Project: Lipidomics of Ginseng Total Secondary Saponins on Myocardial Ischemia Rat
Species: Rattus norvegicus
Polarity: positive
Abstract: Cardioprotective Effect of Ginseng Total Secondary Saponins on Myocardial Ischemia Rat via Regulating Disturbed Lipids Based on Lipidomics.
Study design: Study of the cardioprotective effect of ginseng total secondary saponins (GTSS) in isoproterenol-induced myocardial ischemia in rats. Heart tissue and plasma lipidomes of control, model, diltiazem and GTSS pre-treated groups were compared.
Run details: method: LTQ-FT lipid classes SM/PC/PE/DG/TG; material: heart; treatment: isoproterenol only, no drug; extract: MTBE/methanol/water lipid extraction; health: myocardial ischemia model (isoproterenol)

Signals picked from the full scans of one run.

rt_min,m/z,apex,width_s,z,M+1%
8.10,528.329,2.9e5,6,1,22
8.10,511.303,1.7e5,5,1,20
8.10,518.322,8.8e4,7,1,28
8.10,1028.618,3.4e4,5,-,-
8.10,533.285,3.1e4,5,-,-
8.11,1017.688,7.4e4,5,1,51
8.13,949.625,6.4e4,5,1,55
8.13,522.342,3.5e4,5,-,-
8.14,528.308,9.5e4,6,-,-
8.14,964.588,5.9e4,5,-,-
8.16,522.355,1.5e6,8,1,24
8.16,1043.703,4.2e4,5,1,61
8.16,981.594,4.1e4,4,-,-
8.17,454.293,4.2e5,7,1,22
8.17,975.641,1.8e5,5,1,46
8.17,907.578,1.6e5,5,1,45
8.17,516.309,2.1e4,5,-,-
8.20,476.275,2.5e4,6,-,-
8.22,544.337,4.7e4,10,-,-
8.23,933.593,3.4e4,6,-,-
8.29,480.308,5.9e5,5,1,26
8.29,959.609,1.5e5,5,1,47
8.29,528.329,1.5e5,6,1,39
8.29,511.303,1.5e5,6,-,-
8.29,990.604,1.2e5,5,1,45
8.29,502.290,4.4e4,8,-,-
8.29,533.285,3.0e4,7,-,-
8.29,493.292,2.0e4,6,-,-
8.31,528.308,4.5e4,9,-,-
8.32,572.371,1.4e5,5,1,30
8.32,904.567,5.3e4,11,1,67
8.32,1001.656,4.5e4,12,1,47
8.37,522.355,1.4e6,7,1,27
8.37,442.293,1.4e5,4,-,-
8.37,946.614,1.3e5,4,1,52
8.37,425.266,1.0e5,5,-,-
8.37,544.337,9.8e4,5,-,-
8.37,849.524,5.7e4,5,-,-
8.37,968.596,4.4e4,5,-,-
8.37,447.248,2.5e4,5,-,-
8.37,407.256,2.4e4,6,-,-
8.42,954.583,4.1e4,5,-,-
8.42,1051.671,2.1e4,4,-,-
8.42,1059.640,1.8e4,4,-,-
8.43,530.324,3.5e5,6,1,28
8.43,1009.625,7.7e4,6,-,-
8.43,482.361,6.8e4,4,1,26
8.45,548.371,4.7e4,6,-,-
8.48,959.610,1.3e5,6,1,49
8.49,480.308,5.4e5,7,1,26
8.49,572.371,7.0e4,5,1,31
8.49,502.290,5.2e4,7,-,-
8.51,403.233,7.5e4,6,1,26
8.52,827.440,2.1e4,4,-,-
8.52,685.234,1.4e4,22,-,-
8.54,644.207,1.0e5,24,1,44
8.54,712.245,4.1e4,5,-,-
8.54,440.314,3.0e4,5,-,-
8.54,713.198,2.7e4,4,-,-
8.54,506.324,1.7e4,4,-,-
8.54,680.514,1.3e4,35,-,-
8.55,530.324,3.9e5,8,1,28
8.55,552.306,4.8e4,8,-,-
8.55,1059.642,2.6e4,5,1,68
8.62,510.355,6.8e4,5,1,26
8.62,980.598,2.1e4,4,-,-
8.63,451.282,5.3e4,8,1,27
8.63,548.371,3.0e4,7,-,-
8.63,473.264,2.7e4,8,-,-
8.68,468.308,9.3e4,8,1,26
8.70,508.376,4.0e4,6,1,32
8.71,704.265,7.7e4,25,1,54
8.73,618.361,9.3e4,6,1,28
8.73,601.334,6.3e4,7,1,31
8.73,623.316,3.6e4,6,1,27
8.73,583.324,2.5e4,6,-,-
8.73,506.324,1.7e4,6,-,-
8.74,518.324,4.1e4,7,1,29
8.74,440.373,1.9e4,7,-,-
8.74,501.297,1.8e4,6,-,-
8.74,645.298,9.2e3,6,-,-
8.81,526.314,1.2e5,6,1,27
8.81,712.195,5.4e4,33,-,-
8.81,548.296,1.9e4,8,-,-
8.81,815.580,1.5e4,19,-,-
8.81,466.329,1.1e4,6,-,-
8.82,556.340,1.1e4,6,-,-
8.85,411.287,1.3e4,9,-,-
8.89,701.493,3.2e4,26,1,53
8.89,713.248,1.5e4,27,-,-
8.90,814.577,2.9e4,23,-,-
8.92,546.353,2.4e4,6,-,-
8.92,696.537,8.9e3,14,-,-
8.93,525.374,6.1e4,7,1,16
9.03,482.324,1.3e5,6,1,26
9.03,504.306,2.8e4,5,-,-
9.08,530.345,1.1e4,6,-,-
9.12,524.371,2.5e6,6,1,27
9.12,546.353,3.0e5,6,1,29
9.14,1047.735,2.0e5,5,1,54
9.14,900.629,2.3e4,5,-,-
9.14,525.336,1.1e4,8,-,-
9.15,524.422,9.1e3,5,-,-
9.18,1005.688,1.2e5,5,1,65
9.21,482.312,3.0e4,4,-,-
9.24,482.324,1.2e6,7,1,25
9.24,963.641,4.5e5,5,1,49
9.24,504.306,1.1e5,8,-,-
9.24,985.622,3.7e4,6,1,71
9.24,483.316,1.6e4,5,-,-
9.29,526.288,1.7e4,5,-,-
9.34,550.387,4.1e4,6,1,34
9.34,509.264,3.0e4,5,-,-
9.34,696.537,1.2e4,35,-,-
9.35,934.614,4.9e4,6,1,54
9.35,487.282,1.9e4,7,-,-
9.37,453.297,2.2e5,8,1,25
9.37,471.327,7.3e4,8,-,-
9.37,927.569,5.3e4,7,1,60
9.37,435.287,3.9e4,7,-,-
9.38,905.587,1.5e5,7,1,53
9.38,922.614,4.6e4,7,1,60
9.38,470.317,1.1e4,7,-,-
9.41,470.324,2.9e5,8,-,-
9.41,475.279,7.3e4,9,1,22
9.41,508.340,2.5e4,5,-,-
9.41,809.622,1.6e4,15,-,-
9.41,497.261,1.4e4,9,-,-
9.41,705.268,1.1e4,18,-,-
9.45,463.281,1.3e4,7,-,-
9.46,704.264,2.4e4,25,-,-
9.46,442.389,2.4e4,7,-,-
9.46,485.264,2.3e4,6,-,-
9.49,510.392,9.9e3,6,-,-
9.51,712.195,1.5e4,20,1,42
9.59,691.528,2.9e4,5,1,38
9.59,468.345,1.2e4,6,-,-
9.60,686.573,5.7e4,5,1,38
9.60,685.576,1.4e4,4,-,-
9.60,690.532,8.6e3,5,-,-
9.62,538.387,2.4e4,7,1,32
9.65,644.207,3.2e4,26,1,45
9.65,792.595,2.6e4,43,1,48
9.65,712.245,1.2e4,14,-,-
9.72,496.340,2.6e4,4,1,20
9.83,738.604,5.8e4,6,1,48
9.83,743.559,2.4e4,6,1,71
9.85,737.607,1.5e4,7,-,-
9.86,461.264,3.1e4,8,-,-
9.86,439.282,1.9e4,8,-,-
9.88,591.296,1.1e4,7,-,-
10.03,487.279,1.0e4,8,-,-
10.03,465.297,9.4e3,10,-,-
10.06,654.331,3.0e4,5,1,29
10.06,552.402,1.1e4,8,-,-
10.14,510.355,1.1e4,8,-,-
10.43,701.493,1.7e5,9,1,34
10.43,717.467,1.0e4,6,-,-
10.45,524.371,1.1e4,8,-,-
10.47,566.418,2.3e4,7,-,-
10.47,927.661,2.3e4,6,1,44
10.47,809.621,1.5e4,7,1,40
10.48,814.577,1.3e5,8,1,46
10.48,679.511,6.1e4,8,1,41
10.48,792.595,2.9e4,7,1,38
10.53,733.453,1.4e4,4,-,-
10.61,717.457,1.9e5,5,1,42
10.61,449.303,3.5e4,5,-,-
10.61,738.387,3.3e4,6,1,45
10.62,603.269,1.4e4,12,-,-
10.64,467.313,1.5e5,7,1,30
10.64,489.295,1.2e5,6,1,19
10.64,484.340,7.3e4,6,-,-
10.64,505.269,1.5e4,5,-,-
10.64,955.601,9.6e3,6,-,-
10.69,703.500,8.9e3,5,-,-
10.70,403.233,4.0e4,19,-,-
10.72,413.266,1.0e4,7,-,-
10.73,425.214,1.7e4,14,-,-
10.73,916.531,1.2e4,6,-,-
10.75,404.236,9.1e3,14,-,-
10.80,482.284,1.9e5,6,1,38
10.80,679.511,7.6e4,24,-,-
10.83,814.577,1.0e5,15,-,-
10.83,696.537,2.4e4,11,1,46
10.83,816.584,1.1e4,13,-,-
10.84,942.546,2.2e5,13,1,49
10.84,442.389,5.0e4,10,-,-
10.84,680.514,2.6e4,13,-,-
10.84,927.661,1.7e4,15,-,-
10.84,545.402,1.1e4,5,-,-
10.87,947.502,3.2e4,14,1,54
10.89,792.595,3.5e4,11,1,45
10.89,447.344,2.5e4,9,-,-
10.89,809.621,1.8e4,10,1,54
10.91,443.392,1.5e4,12,-,-
10.91,907.509,1.5e4,8,-,-
10.92,925.520,1.1e5,13,1,54
10.92,969.484,9.1e3,7,-,-
10.92,945.554,9.0e3,11,-,-
